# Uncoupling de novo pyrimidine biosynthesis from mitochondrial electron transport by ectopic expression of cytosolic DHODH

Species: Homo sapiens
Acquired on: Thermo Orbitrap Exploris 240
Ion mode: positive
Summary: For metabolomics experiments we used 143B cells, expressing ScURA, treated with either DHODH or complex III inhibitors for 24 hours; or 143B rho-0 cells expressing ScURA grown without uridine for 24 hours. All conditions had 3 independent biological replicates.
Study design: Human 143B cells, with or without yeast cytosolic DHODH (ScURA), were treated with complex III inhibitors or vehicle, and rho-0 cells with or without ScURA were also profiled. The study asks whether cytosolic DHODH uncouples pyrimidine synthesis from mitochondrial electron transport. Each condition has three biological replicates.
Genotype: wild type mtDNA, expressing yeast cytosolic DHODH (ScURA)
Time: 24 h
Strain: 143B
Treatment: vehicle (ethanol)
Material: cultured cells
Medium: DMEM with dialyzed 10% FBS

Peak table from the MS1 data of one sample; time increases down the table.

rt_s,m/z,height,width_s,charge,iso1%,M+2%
465,519.179,1.0e6,14,1,21,-
465,306.076,5.7e5,11,-,-,-
465,233.059,4.5e5,11,-,-,-
465,144.982,4.4e5,14,-,-,-
465,244.166,3.6e5,16,-,-,-
465,289.049,3.3e5,13,-,-,-
465,68.353,2.3e5,8,-,-,-
465,340.028,1.5e5,12,-,-,-
465,551.124,1.4e5,12,-,-,-
465,162.022,1.4e5,10,-,-,-
465,659.140,1.2e5,12,-,-,-
465,304.162,1.1e5,6,-,-,-
465,284.197,1.0e5,11,-,-,-
465,311.085,9.3e4,10,-,-,-
465,199.169,9.2e4,9,-,-,-
466,798.241,4.1e5,8,1,34,-
466,158.165,1.4e5,17,-,-,-
466,272.259,1.4e5,13,-,-,-
466,470.144,1.2e5,6,-,-,-
466,821.227,8.8e4,5,-,-,-
466,176.092,8.3e4,8,-,-,-
467,118.086,1.1e6,5,-,-,-
467,308.106,4.0e5,13,-,-,-
467,233.077,1.8e5,10,-,-,-
467,235.129,1.6e5,10,-,-,-
467,147.101,1.3e5,9,-,-,-
468,272.172,3.1e5,12,-,-,-
468,225.196,1.5e5,15,-,-,-
468,315.159,1.5e5,6,-,-,-
468,69.034,1.2e5,11,-,-,-
469,148.056,7.2e5,6,-,-,-
469,331.076,5.0e5,16,-,-,-
469,820.224,2.9e5,5,-,-,-
469,98.984,2.1e5,8,-,-,-
469,768.124,1.1e5,6,-,-,-
469,332.186,1.1e5,11,-,-,-
469,146.081,1.0e5,7,-,-,-
470,240.144,1.4e5,10,-,-,-
470,432.280,1.1e5,7,-,-,-
471,169.058,7.2e5,7,-,-,-
